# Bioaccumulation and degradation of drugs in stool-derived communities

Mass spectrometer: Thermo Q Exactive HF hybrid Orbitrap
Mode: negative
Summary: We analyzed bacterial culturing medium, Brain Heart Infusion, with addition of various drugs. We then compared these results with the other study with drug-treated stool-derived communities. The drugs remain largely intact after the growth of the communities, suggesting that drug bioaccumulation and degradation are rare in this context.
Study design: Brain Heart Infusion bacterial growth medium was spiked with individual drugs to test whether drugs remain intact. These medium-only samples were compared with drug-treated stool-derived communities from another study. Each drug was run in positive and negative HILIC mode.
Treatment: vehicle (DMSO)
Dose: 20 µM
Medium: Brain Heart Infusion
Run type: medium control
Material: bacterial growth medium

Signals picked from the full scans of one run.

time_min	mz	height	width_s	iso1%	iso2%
2.00	275.045	2.4e5	3	-	-
2.00	388.209	2.3e5	5	-	-
2.00	590.251	1.9e5	2	-	-
2.00	586.419	1.8e5	2	-	-
2.00	431.192	1.7e5	4	-	-
2.00	557.258	1.6e5	2	-	-
2.00	366.109	1.5e5	4	-	-
2.00	399.225	1.5e5	3	-	-
2.01	367.105	5.9e5	4	20	-
2.01	198.088	3.2e5	2	-	-
2.01	468.247	2.1e5	3	-	-
2.01	411.108	2.1e5	4	-	-
2.01	810.390	1.4e5	2	-	-
2.01	78.781	1.4e5	6	-	-
2.01	258.052	1.4e5	3	-	-
2.01	427.293	1.4e5	3	-	-
2.01	306.157	8.8e5	2	13	-
2.01	625.303	5.9e5	2	30	-
2.01	372.157	4.3e5	4	-	-
2.01	299.034	2.9e5	3	-	-
2.01	352.163	1.9e5	2	-	-
2.01	78.779	1.6e5	6	-	-
2.02	343.096	3.4e5	3	-	-
2.02	397.209	2.7e5	11	22	-
2.02	406.235	2.2e5	3	-	-
2.02	311.159	1.8e5	3	-	-
2.03	214.083	1.4e6	3	-	-
2.03	279.148	4.4e5	3	-	-
2.03	60.793	4.1e5	3	-	-
2.03	458.263	3.6e5	2	-	-
2.03	60.792	3.4e5	3	-	-
2.03	244.169	2.9e5	3	-	-
2.03	690.384	2.4e5	3	-	-
2.03	195.113	2.3e5	3	-	-
2.03	199.181	2.3e5	3	-	-
2.03	306.167	2.3e5	3	-	-
2.03	418.256	1.9e5	3	-	-
2.04	340.224	1.3e6	9	20	-
2.04	316.167	8.4e5	2	-	-
2.04	61.987	5.5e5	4	-	-
2.04	582.315	4.6e5	2	24	-
2.04	354.141	3.1e5	4	-	-
2.04	450.236	2.1e5	4	-	-
2.04	289.104	1.5e5	5	-	-
2.04	887.469	9.5e5	4	47	18
2.04	346.141	4.9e5	3	16	-
2.04	247.039	4.2e5	3	-	-
2.04	212.092	3.0e5	3	-	-
2.04	399.261	2.9e5	3	27	-
2.04	315.218	1.8e5	7	-	-
2.04	538.361	1.5e5	3	-	-
2.05	376.225	7.5e5	3	37	-
2.05	329.126	3.7e5	2	-	-
2.05	429.113	1.4e5	4	-	-
2.06	230.103	1.6e6	3	10	-
2.06	283.120	1.3e6	2	18	-
2.06	344.097	2.6e5	3	20	-
2.06	390.168	2.6e5	3	-	-
2.06	80.964	1.5e5	2	-	-
2.06	496.314	1.4e5	3	47	-
2.06	226.862	1.1e6	2	-	-
2.06	192.077	7.4e5	3	-	-
2.06	235.120	5.2e5	2	-	-
2.06	266.115	5.2e5	3	17	-
2.06	61.987	4.5e5	3	-	-
2.06	216.930	2.9e5	7	-	-
2.06	439.140	2.2e5	4	-	-
2.06	246.848	2.0e5	3	-	-
2.06	143.901	1.6e5	2	-	-
2.07	231.932	7.9e5	22	-	-
2.07	144.909	7.2e5	2	-	-
2.07	225.866	2.1e5	2	-	-
2.07	268.032	2.0e5	5	-	-
2.08	467.080	1.1e6	2	18	-
2.08	634.326	9.5e5	3	34	10
2.08	267.092	9.3e5	2	11	-
2.08	165.076	7.0e5	3	-	-
2.08	240.099	5.8e5	3	-	-
2.08	412.209	5.3e5	3	16	-
2.08	306.157	4.2e5	2	-	-
2.08	575.203	3.4e5	3	25	-
2.08	421.137	3.3e5	2	19	-
2.08	211.082	3.3e5	3	-	-
2.08	352.163	2.9e5	2	-	-
2.08	80.964	2.6e5	2	-	-
2.08	523.124	2.5e5	3	-	-
2.08	215.086	2.1e5	6	-	-
2.08	332.114	2.0e5	2	-	-
2.08	187.941	1.7e5	20	-	-
2.08	413.277	1.5e5	8	-	-
2.08	297.050	1.4e5	3	-	-
2.09	373.069	1.6e6	3	14	-
2.09	173.056	1.3e6	3	6	-
2.09	519.159	1.3e6	3	25	9
2.09	322.072	6.9e5	3	10	-
2.09	295.053	4.3e5	3	-	-
2.09	537.239	3.0e5	2	-	-
2.09	358.083	2.3e5	3	-	-
2.09	487.187	2.1e5	3	-	-
2.09	145.991	2.0e5	4	-	-
2.09	125.024	1.8e5	3	-	-
2.09	588.308	1.7e5	3	-	-
2.09	313.098	1.5e5	2	-	-
2.09	316.167	1.2e6	3	19	-
2.09	442.218	4.0e5	3	18	-
2.09	391.149	3.3e5	2	-	-
2.09	143.045	3.2e5	3	-	-
2.09	364.201	2.1e5	4	-	-
2.09	763.372	1.8e5	2	-	-
2.09	359.107	1.5e5	4	-	-
2.10	116.071	7.6e5	6	-	-
2.10	509.237	4.2e5	2	34	-
2.10	404.113	2.8e5	3	-	-
2.10	375.121	2.2e5	2	-	-
2.10	527.157	1.9e5	2	-	-
2.10	539.268	1.8e5	3	-	-
2.10	685.361	1.5e5	2	-	-
2.11	405.224	1.4e6	3	20	-
2.11	671.306	2.8e5	4	-	-
2.11	558.225	1.4e5	3	-	-
2.11	441.236	9.4e5	3	22	-
2.11	245.114	9.2e5	4	11	-
2.11	259.130	6.8e5	8	13	-
2.11	153.066	3.3e5	2	-	-
2.11	493.188	3.0e5	2	-	-
2.11	100.003	2.8e5	4	-	-
2.11	125.035	1.7e5	3	-	-
2.11	501.186	1.6e5	2	-	-
2.11	264.076	1.5e5	3	-	-
2.11	303.050	1.5e5	3	-	-
2.11	454.232	1.5e5	3	-	-
2.12	234.101	6.8e5	3	-	-
2.12	261.055	6.8e5	3	10	-
2.12	378.143	4.7e5	4	24	15
2.12	211.028	3.4e5	21	-	-
2.12	392.220	2.2e5	3	-	-
2.12	281.126	2.2e5	2	-	-
2.12	443.178	1.6e5	2	-	-
2.12	692.401	1.4e5	3	-	-
2.13	326.209	1.5e6	6	21	-
2.13	625.336	1.5e6	4	39	10
2.13	139.984	1.0e6	3	-	-
2.13	264.088	4.0e5	3	20	-
2.13	348.193	2.6e5	3	-	-
2.13	412.134	2.1e5	4	-	-
2.13	361.137	2.0e5	3	-	-
2.13	385.246	2.0e5	3	-	-
2.13	429.218	1.9e5	5	33	-
2.13	285.157	1.4e5	2	-	-
2.14	314.184	1.3e6	3	12	-
2.14	342.167	1.1e6	3	17	-
2.14	219.008	4.8e5	3	-	-
2.14	358.181	4.1e5	7	16	-
2.14	322.131	3.4e5	2	26	-
2.14	587.330	1.9e5	3	-	-
2.14	368.136	1.8e5	2	-	-
2.14	317.135	1.7e5	5	-	-
2.14	440.201	1.6e5	5	-	-
2.14	437.277	1.1e6	6	27	-
2.14	295.112	8.9e5	3	15	-
2.14	526.234	4.2e5	2	-	-
2.14	195.114	2.1e5	2	-	-
2.14	362.209	1.8e5	2	-	-
2.14	415.220	1.7e5	4	-	-
2.14	678.384	1.5e5	3	-	-
2.15	302.151	6.4e5	2	-	-
2.16	344.146	9.0e5	2	15	-
2.16	233.037	5.8e5	1	-	-
2.16	233.167	5.5e5	5	-	-
2.16	296.100	5.4e5	2	-	-
2.16	424.184	5.0e5	2	-	-
2.16	61.987	4.1e5	3	-	-
2.16	477.272	3.3e5	2	-	-
2.16	428.202	3.1e5	2	-	-
2.16	233.090	2.6e5	2	-	-
2.16	536.262	2.4e5	2	-	-
2.16	333.029	2.2e5	2	-	-
2.16	367.163	2.2e5	2	-	-
2.16	215.140	2.0e5	3	-	-
2.16	309.121	1.8e5	2	-	-
2.16	280.083	1.6e5	4	-	-
2.16	183.092	1.5e5	2	-	-
2.16	579.352	2.1e5	2	-	-
2.16	552.268	2.1e5	3	-	-
2.16	470.215	1.8e5	2	-	-
2.16	463.269	1.8e5	1	-	-
2.16	399.262	1.6e5	5	-	-
2.17	360.195	6.0e5	3	21	-
2.17	352.182	5.5e5	5	-	-
2.17	396.171	4.3e5	3	-	-
2.17	351.189	3.0e5	4	-	-
2.17	522.330	2.8e5	4	31	-
2.17	383.194	2.7e5	6	-	-
2.17	343.149	2.7e5	2	-	-
2.17	233.043	2.5e5	3	-	-
2.17	431.231	1.8e5	4	-	-
2.17	513.249	1.7e5	1	-	-
2.18	116.071	8.0e5	15	-	-
2.18	228.088	4.9e5	3	-	-
2.18	151.060	4.7e5	3	-	-
2.18	197.066	3.6e5	3	-	-
2.18	219.089	3.1e5	2	-	-
2.18	265.075	1.5e5	2	-	-
2.19	205.839	1.6e6	3	-	-
2.19	259.816	1.5e6	2	-	-
2.19	209.834	4.5e5	2	-	-
2.19	256.822	3.8e5	3	-	-
2.19	258.819	3.4e5	2	-	-
2.19	215.868	3.4e5	2	-	-
2.19	133.015	3.0e5	2	-	-
2.19	262.072	2.9e5	2	-	-
2.19	397.246	2.5e5	6	-	-
2.19	197.056	2.4e5	3	-	-
2.19	419.171	2.4e5	3	-	-
2.19	219.845	2.3e5	3	-	-
2.19	253.827	2.1e5	2	-	-
2.19	207.836	1.5e6	3	-	-
2.19	227.049	8.6e5	3	-	-
2.19	360.133	5.9e5	3	-	-
2.19	486.203	4.4e5	2	-	-
2.19	330.167	3.9e5	4	-	-
2.19	221.903	3.9e5	3	-	-
2.19	205.073	3.8e5	2	-	-
2.19	94.924	3.7e5	5	-	-
2.19	239.044	3.4e5	3	-	-
2.19	203.067	2.9e5	6	-	-
2.19	315.156	2.8e5	3	-	-
2.19	302.162	2.7e5	2	-	-
2.19	125.872	2.7e5	3	-	-
2.19	394.158	2.7e5	3	-	-
2.19	401.204	2.4e5	3	-	-
2.19	498.257	2.3e5	3	-	-
2.19	491.215	2.3e5	2	-	-
2.19	151.039	2.2e5	3	-	-
2.19	233.060	1.9e5	4	-	-
2.19	241.119	1.9e5	6	-	-
2.19	475.254	1.8e5	2	-	-
2.19	284.114	1.4e5	3	-	-
2.19	398.168	1.4e5	3	-	-
2.20	350.185	1.6e6	4	-	-
2.20	166.832	1.6e6	3	-	-
2.20	201.802	1.5e6	3	-	-
2.20	256.119	1.4e6	3	13	-
2.20	180.066	1.3e6	3	-	-
2.20	227.104	1.1e6	3	-	-
2.20	266.092	1.1e6	2	-	-
2.20	259.049	1.1e6	2	-	-
2.20	230.115	9.4e5	3	-	-
2.20	380.196	8.9e5	2	-	-
2.20	197.012	8.4e5	5	-	-
2.20	545.283	7.6e5	2	33	-
2.20	92.927	7.1e5	5	-	-
2.20	234.044	6.6e5	2	-	-
2.20	324.157	6.4e5	3	-	-
2.20	344.219	6.4e5	4	-	-
2.20	374.116	6.1e5	2	-	-
2.20	338.139	6.0e5	2	-	-
2.20	230.067	5.9e5	3	-	-
2.20	98.798	5.0e5	2	-	-
2.20	426.236	4.9e5	2	-	-
2.20	290.103	4.3e5	2	-	-
2.20	98.800	4.2e5	2	-	-
2.20	201.088	3.8e5	3	-	-
2.20	527.192	3.8e5	2	-	-
2.20	473.254	3.7e5	3	-	-
2.20	292.096	3.7e5	2	-	-
2.20	376.113	3.7e5	2	-	-
2.20	469.231	3.7e5	2	-	-
2.20	214.072	3.6e5	7	-	-
2.20	301.070	3.4e5	2	-	-
2.20	333.131	3.3e5	3	-	-
2.20	353.147	3.3e5	2	-	-
2.20	462.213	3.2e5	1	-	-
2.20	192.033	3.0e5	2	-	-
2.20	320.125	3.0e5	3	-	-
2.20	174.839	2.9e5	3	-	-
2.20	188.092	2.9e5	3	-	-
2.20	413.205	2.9e5	4	-	-
2.20	164.796	2.8e5	4	-	-
2.20	261.046	2.6e5	3	-	-
2.20	435.238	2.6e5	3	-	-
2.20	505.194	2.6e5	6	-	-
2.20	449.181	2.5e5	5	-	-
2.20	386.193	2.4e5	2	-	-
2.20	250.039	2.4e5	2	-	-
2.20	293.091	2.2e5	5	-	-
2.20	232.119	2.2e5	2	-	-
2.20	241.083	2.1e5	4	-	-
2.20	382.193	2.0e5	2	-	-
2.20	551.284	1.9e5	3	-	-
2.20	246.044	1.9e5	3	-	-
2.20	134.864	1.7e5	6	-	-
2.20	454.231	1.7e5	6	-	-
2.20	200.805	1.7e5	3	-	-
2.20	74.536	1.6e5	3	-	-
2.20	411.261	1.6e5	4	-	-
2.20	511.234	1.6e5	2	-	-
2.20	323.125	1.4e5	4	-	-
2.20	281.091	1.3e5	2	-	-
2.21	161.842	1.6e6	3	-	-
2.21	402.119	1.5e6	2	-	-
2.21	392.106	1.4e6	2	13	41
2.21	127.025	1.3e6	2	-	-
2.21	427.220	1.3e6	2	21	-
2.21	177.040	1.2e6	3	-	-
2.21	302.151	1.2e6	2	30	-
2.21	463.197	1.2e6	2	-	-
2.21	80.974	1.1e6	2	-	-
2.21	182.031	1.1e6	5	-	-
2.21	592.291	9.6e5	2	-	-
2.21	687.421	9.3e5	3	39	-
2.21	155.865	9.0e5	5	-	-
2.21	338.128	7.0e5	2	-	-
2.21	166.017	6.8e5	2	-	-
2.21	210.931	6.0e5	2	-	-
2.21	300.157	6.0e5	3	-	-
2.21	183.015	5.5e5	3	-	-
2.21	602.331	5.4e5	3	-	-
2.21	116.017	5.2e5	2	-	-
2.21	132.946	4.9e5	4	-	-
2.21	407.113	4.8e5	2	-	-
2.21	272.125	4.4e5	3	-	-
2.21	230.153	4.1e5	3	-	-
2.21	302.066	3.8e5	2	-	-
2.21	246.098	3.7e5	5	-	-
2.21	465.194	3.5e5	2	-	-
2.21	483.246	3.5e5	5	-	-
2.21	319.094	3.5e5	5	-	-
2.21	226.108	3.4e5	2	-	-
2.21	322.111	3.4e5	2	-	-
2.21	172.842	3.3e5	3	-	-
2.21	289.141	3.2e5	3	-	-
2.21	301.141	3.2e5	3	-	-
2.21	268.089	3.1e5	3	-	-
2.21	255.035	3.1e5	2	-	-
2.21	164.874	3.1e5	3	-	-
2.21	359.146	3.0e5	3	-	-
2.21	135.894	2.9e5	4	-	-
2.21	439.209	2.9e5	2	-	-
2.21	451.140	2.9e5	2	-	-
2.21	308.102	2.9e5	3	-	-
2.21	212.033	2.5e5	2	-	-
2.21	425.278	2.4e5	3	-	-
2.21	594.290	2.4e5	2	-	-
2.21	256.130	2.3e5	2	-	-
2.21	415.163	2.2e5	2	-	-
2.21	74.535	2.0e5	3	-	-
2.21	83.529	2.0e5	3	-	-
2.21	292.071	1.9e5	2	-	-
2.21	407.207	1.9e5	5	-	-
2.21	230.133	1.8e5	2	-	-
2.21	430.185	1.8e5	3	-	-
2.21	213.017	1.7e5	3	-	-
2.21	83.530	1.7e5	3	-	-
2.21	369.106	1.7e5	4	-	-
2.21	248.104	1.6e5	3	-	-
2.21	336.170	1.5e6	3	-	-
2.21	153.868	1.5e6	5	-	-
2.21	338.167	5.2e5	3	-	-
2.21	227.033	5.1e5	3	-	-
2.21	185.165	4.9e5	3	-	-
2.21	482.299	4.5e5	2	-	-
2.21	159.845	4.3e5	4	-	-
2.21	285.146	3.5e5	3	-	-
2.21	269.037	3.0e5	3	-	-
2.21	368.048	2.4e5	2	-	-
2.21	256.059	2.3e5	3	-	-
2.21	270.146	2.3e5	3	-	-
2.21	348.193	2.1e5	3	-	-
2.21	254.151	1.9e5	3	-	-
2.21	371.136	1.9e5	2	-	-
2.21	384.169	1.9e5	2	-	-
2.21	353.112	1.8e5	3	-	-
2.21	185.031	1.8e5	5	-	-
2.21	137.071	1.8e5	2	-	-
2.21	247.039	1.8e5	2	-	-
2.21	66.283	1.7e5	3	-	-
2.21	451.178	1.4e5	4	-	-
2.21	132.071	1.4e5	2	-	-
2.22	417.218	7.7e5	2	-	-
2.22	453.195	7.0e5	3	-	-
2.22	326.115	5.2e5	2	-	-
2.22	174.946	3.4e5	3	-	-
2.22	372.144	3.2e5	3	-	-
2.22	328.113	2.7e5	2	-	-
2.22	100.933	2.7e5	5	-	-
2.22	374.141	1.9e5	4	-	-
2.22	320.135	1.5e5	4	-	-
2.22	66.284	1.5e5	3	-	-
2.22	154.868	1.5e5	4	-	-
2.22	172.061	1.4e5	6	-	-
2.23	290.139	8.1e5	3	-	-
2.23	368.102	6.1e5	6	-	-
2.23	195.976	4.1e5	3	-	-
2.23	261.055	3.2e5	4	-	-
2.23	264.099	2.4e5	3	-	-
2.23	292.136	2.2e5	2	-	-
2.23	157.862	1.8e5	5	-	-
2.23	252.942	1.5e5	2	-	-
2.23	172.957	1.4e5	4	-	-
